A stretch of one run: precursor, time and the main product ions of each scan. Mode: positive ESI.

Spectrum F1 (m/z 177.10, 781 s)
Product m/z	Rel. Int.
135.9270	100
94.8997	67
149.0182	58
100.9590	23
65.0377	22
57.9347	14
135.1183	9
159.0818	5
159.1174	5
59.9290	4
121.0274	4
107.0767	4
96.9576	4

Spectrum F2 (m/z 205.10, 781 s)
Product m/z	Rel. Int.
123.0776	100
91.0499	63
163.1551	42
129.0651	28
84.9569	15

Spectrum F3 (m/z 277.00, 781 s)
Product m/z	Rel. Int.
146.0507	100
202.0833	59

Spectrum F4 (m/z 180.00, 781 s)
Product m/z	Rel. Int.
108.0832	100
97.9378	95
121.1051	53

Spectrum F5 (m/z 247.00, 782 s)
Product m/z	Rel. Int.
124.0854	100
115.0706	39

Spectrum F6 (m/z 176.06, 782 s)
Product m/z	Rel. Int.
134.9324	100
81.0661	58
160.1062	54

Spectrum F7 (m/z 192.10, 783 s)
Product m/z	Rel. Int.
119.0455	100
105.0712	94
91.0529	44
73.0255	39

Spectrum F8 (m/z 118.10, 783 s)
Product m/z	Rel. Int.
58.0644	100
72.9356	49
59.0710	26
59.9296	23
61.9275	14
76.9308	11
89.9056	10
71.9278	9
55.9345	6
58.9404	3
89.9451	2

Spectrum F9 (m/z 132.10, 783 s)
Product m/z	Rel. Int.
62.9299	100
72.9325	60
90.9014	47
103.9534	41
73.9324	37
90.9385	33
61.9278	23
71.9286	22
55.9354	17
56.9401	13
89.9377	11
113.9553	9
102.9515	6

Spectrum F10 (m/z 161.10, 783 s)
Product m/z	Rel. Int.
161.0968	100
115.0508	42
145.0761	27
117.0676	24
146.0830	20
133.0742	19
133.0946	13
91.0553	8
128.0632	6
105.0719	6

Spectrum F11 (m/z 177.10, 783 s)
Product m/z	Rel. Int.
135.9248	100
94.9001	67
149.0179	48
131.0830	40
116.0674	29
59.9317	27
159.0773	24
121.0622	17
105.0712	16
149.0263	14
79.0536	14
57.9351	13
65.0349	12
100.9548	12

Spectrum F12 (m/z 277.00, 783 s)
Product m/z	Rel. Int.
235.1708	100
231.1479	99
259.1339	63
259.1770	63
235.1492	60
256.0258	21
57.0701	10

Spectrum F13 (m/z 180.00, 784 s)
Product m/z	Rel. Int.
162.1217	100
138.9648	93
120.0881	65

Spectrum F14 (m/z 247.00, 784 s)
Product m/z	Rel. Int.
124.0876	100
205.8565	97
230.0848	68
91.0569	54
189.0571	46
95.0861	33
165.0899	29
197.0089	16

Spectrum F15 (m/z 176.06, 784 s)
Product m/z	Rel. Int.
57.9347	100
158.0441	73
93.9000	57
119.0818	48
106.0698	45
161.1168	37
160.1115	37
92.8974	28

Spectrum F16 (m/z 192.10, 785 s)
Product m/z	Rel. Int.
105.0677	100
73.0277	83
132.9082	37
101.0584	33

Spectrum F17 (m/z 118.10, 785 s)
Product m/z	Rel. Int.
58.0646	100
59.0712	45
72.9359	43
59.9295	33
76.9333	19
61.9257	8
76.9287	6
55.9350	5

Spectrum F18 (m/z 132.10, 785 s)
Product m/z	Rel. Int.
62.9299	100
90.9031	52
72.9373	49
55.9345	48
61.9268	29
89.9338	20
63.9271	12
73.9410	9
71.9292	9
113.9581	6

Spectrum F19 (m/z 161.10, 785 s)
Product m/z	Rel. Int.
133.0661	100
119.0841	86
146.0838	76
116.0606	51
74.9333	41

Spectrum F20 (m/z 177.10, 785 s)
Product m/z	Rel. Int.
149.0233	100
135.9280	92
77.0424	20
94.8990	20
94.9089	18
57.9378	14
96.9617	13
92.9035	4
91.0584	4
72.9352	4

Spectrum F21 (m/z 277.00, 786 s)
Product m/z	Rel. Int.
179.1401	100

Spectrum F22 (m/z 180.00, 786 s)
Product m/z	Rel. Int.
138.0885	100
96.0867	28

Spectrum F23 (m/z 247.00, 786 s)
Product m/z	Rel. Int.
124.0910	100
171.0763	37
98.9763	28
218.8873	28
79.0513	17
213.1440	14
205.8548	14

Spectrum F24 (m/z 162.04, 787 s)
Product m/z	Rel. Int.
73.0278	100
116.0718	69
98.9630	23
72.0457	21
132.0787	16
144.0570	15
58.9424	12
146.0972	11
99.9660	9
70.0626	8
57.9319	7
132.0586	4
131.0710	4

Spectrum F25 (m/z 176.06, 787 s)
Product m/z	Rel. Int.
160.1116	100
146.0954	86

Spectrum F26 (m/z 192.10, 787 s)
Product m/z	Rel. Int.
58.0722	100

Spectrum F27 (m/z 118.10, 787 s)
Product m/z	Rel. Int.
58.0642	100
72.9365	29
61.9272	26
59.0728	19
76.9296	16
55.9339	14
59.9298	13
71.9263	11
89.9365	10
71.9313	6

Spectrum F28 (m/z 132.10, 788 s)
Product m/z	Rel. Int.
62.9278	100
103.9547	90
90.9036	49
55.9328	34
62.9367	17
73.9386	13

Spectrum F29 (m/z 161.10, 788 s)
Product m/z	Rel. Int.
91.0524	100
146.0779	95
105.0674	81
145.0741	63
161.1026	33
84.9602	12
56.9637	10

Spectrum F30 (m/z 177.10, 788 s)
Product m/z	Rel. Int.
94.8992	100
135.9278	92
91.0476	33
149.0179	32
57.9340	27
121.0267	26
93.0308	22
79.0550	21
116.0592	19
149.0285	18
59.9294	18
105.0634	18
103.0562	18
159.0739	15

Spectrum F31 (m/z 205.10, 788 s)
Product m/z	Rel. Int.
187.1136	100
149.0248	89
149.1270	89
131.0775	84
129.0716	83
55.0515	72
91.0497	47
97.0660	24

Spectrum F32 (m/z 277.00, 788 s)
Product m/z	Rel. Int.
219.1738	100
195.0712	94
235.1644	78
107.0804	70
145.0664	61
143.0850	40
59.0484	39

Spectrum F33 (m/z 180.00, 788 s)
Product m/z	Rel. Int.
180.1080	100

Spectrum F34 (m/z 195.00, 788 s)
Product m/z	Rel. Int.
167.0709	100
95.0474	68
77.0374	56
121.0296	48
149.0606	25
93.0308	10
65.0379	10
163.0767	9
51.0213	7
123.0788	6
177.0898	6
91.0618	5
136.0527	5
135.0830	5

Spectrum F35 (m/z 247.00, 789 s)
Product m/z	Rel. Int.
124.0893	100
201.1354	51
227.0801	36
173.1347	32
163.0650	31
124.0799	27
201.1270	17
183.1134	16
121.0973	13

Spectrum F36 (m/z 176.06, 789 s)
Product m/z	Rel. Int.
134.9238	100
146.0993	34
134.1078	32

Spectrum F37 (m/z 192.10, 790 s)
Product m/z	Rel. Int.
174.1073	100
174.1381	25
105.0720	19

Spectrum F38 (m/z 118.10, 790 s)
Product m/z	Rel. Int.
58.0659	100
72.9355	39
59.0728	30
76.9338	26
59.9280	17
55.9351	17
57.9355	9
71.9272	7
61.9257	7
89.9359	6
89.9452	6

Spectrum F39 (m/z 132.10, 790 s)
Product m/z	Rel. Int.
62.9273	100
103.9542	78
61.9235	49
102.9523	28
90.9049	20
73.9356	18

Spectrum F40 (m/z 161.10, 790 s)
Product m/z	Rel. Int.
131.0798	100
91.0516	63
77.0406	58
78.0505	39
146.0762	26
133.0629	25
115.0638	23
105.0619	22
51.0239	16

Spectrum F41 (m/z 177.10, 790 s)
Product m/z	Rel. Int.
94.9000	100
135.9273	81
55.9345	28
65.0363	24
149.0149	18
131.0887	17
72.9346	17
149.0272	15
101.0613	15
91.0551	14
57.9357	8

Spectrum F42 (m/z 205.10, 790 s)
Product m/z	Rel. Int.
187.1126	100
123.0811	81
149.0175	71
128.0609	66
205.1023	63
147.1222	53
143.0858	52
117.9616	48
91.0497	28
77.0449	26
121.1035	16

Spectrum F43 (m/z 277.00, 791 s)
Product m/z	Rel. Int.
259.2122	100
195.1313	74
107.0848	69
157.0455	44
147.1196	43
231.0857	27
193.1204	25
79.0557	24
129.8835	20
57.0719	13
137.1265	10

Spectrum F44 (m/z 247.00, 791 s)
Product m/z	Rel. Int.
229.1244	100
229.1586	80
179.0949	71
229.1180	40
229.2013	40
124.0882	37
173.0901	35
218.8906	20
121.1035	15
105.0648	14

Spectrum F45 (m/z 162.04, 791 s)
Product m/z	Rel. Int.
116.0715	100
73.0293	88
147.1059	16
98.9630	13
57.9389	5
72.0445	4
79.0519	3

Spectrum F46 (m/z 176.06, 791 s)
Product m/z	Rel. Int.
160.1063	100
117.0764	68
143.0858	57
92.8995	46

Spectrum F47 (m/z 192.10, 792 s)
Product m/z	Rel. Int.
136.1144	100
73.0284	46
91.0544	20

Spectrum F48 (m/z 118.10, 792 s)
Product m/z	Rel. Int.
58.0651	100
59.0728	31
59.9292	30
72.9383	30
76.9322	23
55.9351	18
71.9274	13
58.9446	10
56.9419	8
61.9293	6
89.9386	3

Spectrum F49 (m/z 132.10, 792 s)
Product m/z	Rel. Int.
62.9294	100
103.9557	31
90.8999	26
61.9265	12
73.9331	10
90.9406	7
73.9435	6

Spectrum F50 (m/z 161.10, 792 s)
Product m/z	Rel. Int.
146.0874	100
128.0618	100
119.0872	84
116.0600	48
55.9356	41
105.0736	34
77.0468	29
145.0808	27
77.0369	10

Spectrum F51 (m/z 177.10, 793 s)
Product m/z	Rel. Int.
94.9021	100
149.0220	94
135.9250	70
91.0558	40
65.0390	19
119.0866	17
55.9345	15
57.9330	9
55.0549	9
98.9595	8
93.0308	8
107.0826	4
93.0682	4

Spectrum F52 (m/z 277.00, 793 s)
Product m/z	Rel. Int.
157.0508	100
109.1056	83
105.0663	20

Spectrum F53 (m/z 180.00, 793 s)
Product m/z	Rel. Int.
138.0949	100
79.0513	76
96.0895	63
138.1392	50
107.0804	44
95.0818	31

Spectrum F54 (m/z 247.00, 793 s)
Product m/z	Rel. Int.
159.1066	100
229.1245	80
145.0961	32
124.0810	22
165.1290	17

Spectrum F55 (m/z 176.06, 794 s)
Product m/z	Rel. Int.
146.0927	100
119.0774	45

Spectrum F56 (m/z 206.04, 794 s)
Product m/z	Rel. Int.
73.0283	100

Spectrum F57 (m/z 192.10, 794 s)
Product m/z	Rel. Int.
192.1441	100

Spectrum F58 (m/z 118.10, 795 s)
Product m/z	Rel. Int.
58.0665	100
71.9303	32
72.9383	26
76.9328	25
59.0730	24
59.9302	13
55.9389	13
89.9397	6
76.9243	6
61.9270	3
57.9358	3

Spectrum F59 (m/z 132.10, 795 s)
Product m/z	Rel. Int.
62.9278	100
62.9325	50
103.9580	23
90.9008	19
72.9341	17
62.9839	12
73.9327	9
55.9315	8

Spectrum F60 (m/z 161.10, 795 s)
Product m/z	Rel. Int.
146.0886	100
105.0665	64
84.9617	57
119.0833	56
131.0575	47
79.0527	37
133.1055	24
77.0407	18

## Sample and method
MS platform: ABI Sciex 5600 TripleTOF
Preparation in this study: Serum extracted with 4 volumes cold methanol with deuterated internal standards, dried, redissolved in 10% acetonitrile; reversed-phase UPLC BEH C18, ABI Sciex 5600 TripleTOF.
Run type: standard
Sample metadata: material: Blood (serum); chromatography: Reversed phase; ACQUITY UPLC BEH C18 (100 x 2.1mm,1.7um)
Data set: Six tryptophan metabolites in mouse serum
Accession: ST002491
